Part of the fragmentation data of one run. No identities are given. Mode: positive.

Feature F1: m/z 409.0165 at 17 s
• 96.884 → 13
• 164.865 → 5
• 186.836 → 12
• 244.773 → 9
• 349.042 → 24
• 350.045 → 6
• 409.017 → 100

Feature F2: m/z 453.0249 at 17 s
• 96.884 → 3
• 164.860 → 5
• 180.833 → 5
• 186.835 → 3
• 204.837 → 3
• 222.797 → 2
• 244.770 → 10
• 246.768 → 2
• 254.713 → 2
• 304.706 → 2
• 393.049 → 17
• 394.054 → 6
• 453.024 → 100

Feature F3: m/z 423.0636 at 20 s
• 142.946 → 5
• 203.050 → 17
• 365.104 → 100
• 366.107 → 14
• 367.115 → 5

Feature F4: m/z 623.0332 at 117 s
• 195.089 → 32
• 288.932 → 33
• 330.979 → 35
• 351.955 → 31
• 392.901 → 29
• 413.984 → 34
• 415.967 → 41
• 420.848 → 32
• 426.822 → 29
• 428.914 → 31
• 477.987 → 73
• 478.054 → 29
• 540.003 → 100
• 558.019 → 31
• 602.012 → 29
• 612.806 → 32
• 623.029 → 62

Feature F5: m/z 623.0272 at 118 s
• 217.089 → 48
• 229.927 → 31
• 284.951 → 31
• 298.959 → 37
• 306.851 → 33
• 331.954 → 69
• 333.952 → 33
• 352.950 → 38
• 379.153 → 28
• 393.219 → 29
• 396.846 → 78
• 436.835 → 50
• 455.992 → 45
• 456.981 → 35
• 477.988 → 98
• 540.012 → 100
• 542.022 → 37
• 558.044 → 34
• 623.021 → 76

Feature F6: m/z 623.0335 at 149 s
• 247.930 → 18
• 307.932 → 32
• 308.907 → 18
• 310.988 → 20
• 333.005 → 23
• 369.967 → 18
• 391.972 → 30
• 393.972 → 45
• 396.960 → 31
• 406.843 → 30
• 425.795 → 40
• 438.827 → 18
• 455.987 → 20
• 477.986 → 39
• 480.857 → 15
• 512.750 → 17
• 514.867 → 28
• 540.008 → 64
• 541.014 → 23
• 558.016 → 39
• 568.679 → 17
• 623.036 → 100

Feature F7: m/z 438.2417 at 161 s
• 127.090 → 66
• 195.118 → 75
• 227.103 → 42
• 230.941 → 56
• 230.989 → 57
• 244.133 → 67
• 274.957 → 50
• 308.951 → 37
• 323.172 → 42
• 373.867 → 56
• 380.228 → 40
• 428.303 → 36
• 438.243 → 100

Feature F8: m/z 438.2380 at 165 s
• 84.083 → 24
• 142.062 → 22
• 153.106 → 28
• 169.010 → 23
• 174.985 → 18
• 213.137 → 19
• 221.089 → 16
• 225.130 → 28
• 238.135 → 20
• 244.055 → 35
• 249.103 → 23
• 283.294 → 17
• 304.092 → 18
• 306.843 → 34
• 336.933 → 21
• 362.110 → 22
• 405.920 → 26
• 421.040 → 26
• 421.429 → 16
• 438.243 → 100

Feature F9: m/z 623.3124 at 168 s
• 155.085 → 48
• 188.117 → 35
• 238.176 → 35
• 244.134 → 100
• 283.142 → 31
• 331.153 → 28
• 370.822 → 30
• 398.907 → 40
• 448.786 → 25
• 459.141 → 24
• 463.079 → 31
• 477.249 → 26
• 487.172 → 43
• 507.706 → 25
• 512.915 → 25
• 519.619 → 31
• 528.850 → 48
• 532.969 → 39
• 569.039 → 37
• 593.369 → 38

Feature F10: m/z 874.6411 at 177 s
• 169.047 → 5
• 227.112 → 6
• 238.079 → 5
• 244.127 → 100
• 245.143 → 10
• 256.097 → 6
• 331.164 → 25
• 332.174 → 7
• 463.233 → 6
• 599.800 → 8
• 603.927 → 6
• 609.287 → 6
• 639.436 → 7
• 691.449 → 6
• 695.837 → 7
• 764.967 → 5
• 782.995 → 8
• 804.395 → 7
• 809.310 → 5
• 813.168 → 7
• 813.926 → 6
• 826.421 → 5
• 826.871 → 5
• 827.228 → 5
• 851.380 → 6
• 869.698 → 9
• 871.247 → 8
• 871.639 → 7

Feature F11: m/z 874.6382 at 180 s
• 115.086 → 6
• 147.079 → 8
• 169.092 → 8
• 227.102 → 10
• 244.130 → 100
• 245.135 → 12
• 296.124 → 11
• 331.162 → 28
• 332.159 → 12
• 504.254 → 10
• 516.237 → 6
• 536.593 → 6
• 536.931 → 7
• 537.258 → 6
• 577.784 → 6
• 591.672 → 6
• 595.852 → 7
• 599.784 → 12
• 601.631 → 9
• 607.793 → 6
• 727.858 → 7
• 755.861 → 6
• 756.377 → 9
• 756.680 → 6
• 761.829 → 6
• 774.112 → 7
• 774.405 → 7
• 783.883 → 6

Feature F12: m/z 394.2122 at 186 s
• 129.103 → 31
• 193.108 → 18
• 195.106 → 26
• 205.967 → 25
• 209.012 → 20
• 219.026 → 26
• 219.120 → 26
• 231.119 → 26
• 235.018 → 23
• 237.032 → 20
• 239.091 → 19
• 239.121 → 23
• 247.122 → 18
• 286.101 → 17
• 298.143 → 19
• 307.347 → 27
• 311.210 → 16
• 324.126 → 22
• 348.173 → 15
• 368.164 → 17
• 394.209 → 100

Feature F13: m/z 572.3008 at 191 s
• 132.104 → 6
• 164.926 → 6
• 167.032 → 7
• 167.078 → 7
• 200.157 → 6
• 203.097 → 6
• 210.095 → 7
• 247.122 → 6
• 360.870 → 5
• 398.688 → 8
• 401.909 → 6
• 405.087 → 7
• 418.260 → 6
• 422.436 → 6
• 425.884 → 7
• 451.187 → 6
• 456.216 → 6
• 464.713 → 11
• 475.687 → 5
• 475.899 → 8
• 496.284 → 7
• 522.912 → 8
• 543.285 → 8
• 550.054 → 6
• 569.311 → 100
• 570.317 → 35
• 570.540 → 6
• 570.581 → 7

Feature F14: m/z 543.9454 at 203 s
• 89.060 → 22
• 117.096 → 11
• 133.087 → 41
• 183.153 → 10
• 188.071 → 25
• 205.094 → 13
• 219.120 → 10
• 221.147 → 12
• 231.095 → 16
• 276.172 → 9
• 283.171 → 21
• 293.105 → 9
• 369.192 → 10
• 371.234 → 13
• 373.663 → 10
• 405.867 → 17
• 406.196 → 10
• 406.861 → 9
• 407.221 → 12
• 415.224 → 9
• 467.259 → 9
• 470.357 → 9
• 530.275 → 17
• 537.531 → 10
• 537.919 → 13
• 538.282 → 9
• 541.259 → 100
• 542.270 → 22

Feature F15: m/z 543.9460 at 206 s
• 89.062 → 42
• 133.087 → 97
• 137.079 → 12
• 159.088 → 22
• 173.133 → 12
• 175.096 → 12
• 177.111 → 40
• 182.084 → 12
• 183.151 → 21
• 185.161 → 13
• 188.072 → 100
• 205.095 → 35
• 211.141 → 26
• 272.132 → 14
• 309.204 → 14
• 375.206 → 13
• 393.907 → 11
• 396.879 → 14
• 400.856 → 14
• 405.874 → 27
• 439.695 → 12
• 463.118 → 12
• 479.743 → 12
• 482.278 → 11
• 486.766 → 17
• 541.261 → 53
• 541.311 → 12
• 542.279 → 31

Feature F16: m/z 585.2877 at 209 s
• 117.067 → 8
• 120.081 → 7
• 129.103 → 18
• 143.126 → 9
• 182.087 → 8
• 185.127 → 15
• 198.149 → 8
• 212.097 → 7
• 217.105 → 9
• 227.174 → 7
• 244.098 → 7
• 258.992 → 10
• 266.152 → 8
• 299.140 → 7
• 322.139 → 7
• 326.156 → 11
• 357.177 → 9
• 370.246 → 9
• 385.905 → 9
• 386.729 → 8
• 392.224 → 8
• 440.533 → 7
• 444.245 → 11
• 459.211 → 8
• 478.222 → 7
• 514.325 → 7
• 577.630 → 8
• 585.290 → 100

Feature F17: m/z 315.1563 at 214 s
• 86.099 → 10
• 89.061 → 24
• 105.033 → 14
• 110.072 → 12
• 120.082 → 100
• 130.068 → 23
• 133.087 → 33
• 146.062 → 17
• 149.062 → 25
• 159.089 → 9
• 161.066 → 31
• 174.074 → 10
• 177.111 → 13
• 181.040 → 11
• 188.069 → 21
• 189.040 → 12
• 196.084 → 11
• 205.086 → 16
• 207.053 → 29
• 218.097 → 9
• 227.061 → 8
• 233.072 → 40
• 249.116 → 12
• 251.080 → 32
• 271.131 → 11
• 277.097 → 41
• 293.134 → 10
• 315.154 → 52

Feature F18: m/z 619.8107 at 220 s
• 132.991 → 59
• 154.000 → 65
• 156.078 → 77
• 169.069 → 57
• 173.126 → 70
• 229.130 → 61
• 234.139 → 69
• 242.076 → 58
• 245.078 → 71
• 253.112 → 72
• 258.117 → 64
• 261.120 → 72
• 280.863 → 72
• 442.114 → 70
• 485.071 → 62
• 508.528 → 68
• 508.606 → 61
• 521.159 → 72
• 527.354 → 90
• 542.650 → 68
• 545.880 → 80
• 554.869 → 100
• 561.786 → 87
• 599.287 → 59
• 601.044 → 80
• 602.317 → 61
• 606.771 → 61
• 617.827 → 61

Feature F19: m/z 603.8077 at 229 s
• 116.074 → 11
• 136.076 → 100
• 145.105 → 10
• 187.117 → 10
• 187.155 → 8
• 212.104 → 10
• 240.169 → 10
• 263.132 → 9
• 281.155 → 20
• 285.166 → 9
• 297.184 → 23
• 323.165 → 12
• 334.679 → 9
• 382.207 → 37
• 394.169 → 11
• 422.235 → 11
• 431.229 → 9
• 444.259 → 11
• 472.256 → 9
• 473.280 → 11
• 494.261 → 9
• 494.756 → 9
• 533.508 → 10
• 543.557 → 9
• 570.315 → 16
• 580.878 → 10
• 586.341 → 9
• 586.964 → 12

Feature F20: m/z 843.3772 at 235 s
• 115.075 → 4
• 136.074 → 3
• 203.107 → 3
• 229.158 → 8
• 261.165 → 3
• 464.193 → 2
• 544.269 → 4
• 598.914 → 2
• 609.025 → 3
• 623.209 → 3
• 711.924 → 3
• 722.212 → 2
• 725.913 → 3
• 726.822 → 3
• 751.262 → 3
• 752.647 → 3
• 764.924 → 3
• 774.461 → 3
• 779.299 → 3
• 798.322 → 3
• 806.725 → 3
• 819.269 → 2
• 829.114 → 3
• 835.196 → 5
• 839.117 → 3
• 839.858 → 3
• 841.723 → 2
• 843.378 → 100

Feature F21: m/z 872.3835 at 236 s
• 279.134 → 4
• 510.913 → 6
• 617.017 → 4
• 737.005 → 4
• 743.339 → 4
• 758.303 → 4
• 783.809 → 4
• 797.064 → 4
• 804.181 → 4
• 824.375 → 4
• 838.029 → 4
• 839.843 → 4
• 843.133 → 4
• 843.344 → 4
• 843.657 → 5
• 843.723 → 5
• 843.911 → 5
• 849.380 → 4
• 856.346 → 5
• 860.888 → 8
• 861.378 → 5
• 861.636 → 7
• 863.886 → 4
• 867.884 → 4
• 869.621 → 6
• 870.383 → 4
• 870.615 → 5
• 872.383 → 100

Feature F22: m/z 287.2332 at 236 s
• 94.975 → 6
• 103.056 → 5
• 109.104 → 12
• 127.114 → 50
• 128.119 → 8
• 146.995 → 5
• 184.168 → 100
• 185.176 → 27
• 205.034 → 6

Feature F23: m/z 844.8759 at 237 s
• 143.126 → 3
• 171.099 → 3
• 229.154 → 3
• 370.206 → 3
• 386.737 → 5
• 387.727 → 4
• 399.170 → 3
• 435.241 → 3
• 450.852 → 3
• 631.385 → 4
• 646.029 → 4
• 651.656 → 3
• 686.819 → 3
• 691.645 → 4
• 704.043 → 4
• 712.002 → 3
• 716.438 → 3
• 744.953 → 3
• 766.825 → 5
• 782.878 → 3
• 814.401 → 4
• 834.842 → 6
• 838.865 → 3
• 841.607 → 6
• 841.914 → 6
• 842.383 → 5
• 843.124 → 100
• 844.884 → 14

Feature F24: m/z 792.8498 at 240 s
• 86.101 → 4
• 151.900 → 8
• 183.157 → 4
• 229.155 → 100
• 230.160 → 7
• 257.124 → 3
• 328.221 → 3
• 342.102 → 4
• 455.172 → 14
• 531.246 → 5
• 558.212 → 4
• 559.239 → 4
• 585.227 → 4
• 585.309 → 5
• 605.322 → 4
• 638.474 → 4
• 658.295 → 6
• 663.249 → 5
• 665.844 → 4
• 682.236 → 4
• 699.248 → 14
• 729.882 → 4
• 740.736 → 4
• 754.325 → 5
• 773.321 → 5
• 777.407 → 6
• 788.383 → 5
• 790.378 → 4

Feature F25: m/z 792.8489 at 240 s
• 129.108 → 8
• 206.147 → 9
• 207.114 → 12
• 229.155 → 100
• 230.156 → 24
• 292.101 → 11
• 340.152 → 7
• 341.218 → 7
• 356.955 → 10
• 455.176 → 19
• 460.171 → 8
• 468.753 → 7
• 517.858 → 9
• 531.246 → 10
• 557.249 → 7
• 559.232 → 17
• 577.418 → 8
• 582.775 → 7
• 584.228 → 10
• 585.207 → 9
• 629.239 → 8
• 663.796 → 7
• 678.792 → 10
• 742.180 → 12
• 752.597 → 9
• 787.383 → 14
• 788.385 → 8
• 790.810 → 8

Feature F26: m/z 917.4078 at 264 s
• 279.125 → 33
• 283.159 → 39
• 386.208 → 37
• 401.223 → 32
• 441.303 → 100
• 542.975 → 33
• 583.263 → 33
• 626.279 → 45
• 636.731 → 53
• 638.727 → 31
• 646.733 → 36
• 692.947 → 33
• 727.038 → 45
• 736.122 → 45
• 736.942 → 41
• 764.849 → 35
• 784.717 → 40
• 817.037 → 35
• 821.556 → 31
• 841.006 → 44
• 843.347 → 46
• 867.357 → 39
• 870.776 → 44
• 889.174 → 44
• 912.962 → 48
• 913.865 → 37
• 915.436 → 40
• 917.414 → 87

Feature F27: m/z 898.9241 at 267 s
• 120.084 → 12
• 140.068 → 10
• 205.130 → 12
• 231.170 → 39
• 270.166 → 10
• 282.220 → 9
• 310.209 → 39
• 392.903 → 9
• 441.305 → 100
• 442.310 → 14
• 443.152 → 9
• 455.170 → 11
• 585.222 → 12
• 609.822 → 10
• 699.230 → 13
• 700.235 → 24
• 729.396 → 10
• 785.502 → 9
• 798.315 → 44
• 799.324 → 25
• 833.367 → 38
• 833.889 → 17
• 834.401 → 10
• 835.364 → 11
• 868.455 → 18
• 869.451 → 22
• 896.611 → 9
• 898.919 → 14

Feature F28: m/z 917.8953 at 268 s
• 227.102 → 40
• 244.126 → 42
• 245.080 → 37
• 292.110 → 38
• 358.169 → 39
• 441.298 → 40
• 458.274 → 36
• 529.348 → 44
• 571.865 → 49
• 633.818 → 33
• 643.833 → 48
• 644.654 → 55
• 724.815 → 39
• 727.727 → 35
• 752.126 → 44
• 781.906 → 41
• 792.773 → 53
• 798.391 → 54
• 805.356 → 45
• 853.431 → 34
• 857.771 → 41
• 863.201 → 43
• 869.777 → 43
• 910.928 → 41
• 911.404 → 43
• 914.921 → 35
• 916.128 → 54
• 917.887 → 100

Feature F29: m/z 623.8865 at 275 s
• 158.099 → 5
• 173.133 → 5
• 187.143 → 17
• 201.133 → 4
• 203.100 → 4
• 211.099 → 4
• 213.109 → 4
• 241.101 → 5
• 255.197 → 5
• 371.029 → 6
• 373.927 → 4
• 393.791 → 4
• 398.274 → 5
• 413.887 → 4
• 416.211 → 4
• 450.732 → 4
• 452.851 → 5
• 458.169 → 4
• 470.275 → 4
• 482.884 → 4
• 512.240 → 4
• 521.421 → 6
• 536.389 → 4
• 540.017 → 4
• 543.305 → 4
• 549.589 → 5
• 622.029 → 100
• 622.229 → 4

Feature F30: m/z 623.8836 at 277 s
• 86.097 → 9
• 177.110 → 6
• 189.088 → 6
• 197.127 → 6
• 201.101 → 6
• 201.124 → 7
• 217.142 → 7
• 218.133 → 6
• 243.130 → 5
• 259.160 → 6
• 314.166 → 8
• 353.007 → 7
• 375.903 → 7
• 392.982 → 7
• 421.435 → 6
• 456.749 → 6
• 481.860 → 7
• 502.928 → 6
• 508.778 → 5
• 518.928 → 5
• 548.841 → 7
• 550.172 → 6
• 561.363 → 8
• 570.323 → 7
• 582.251 → 5
• 586.681 → 7
• 608.377 → 8
• 622.029 → 100

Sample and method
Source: Homo sapiens
Acquired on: maXis
Sample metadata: clinical group: cystic fibrosis; method: Bruker maXis Impact II, C18 reversed-phase LC-MS/MS; material: sputum; extract: ethyl acetate and methanol
Study: Longitudinal CF Sputum Samples
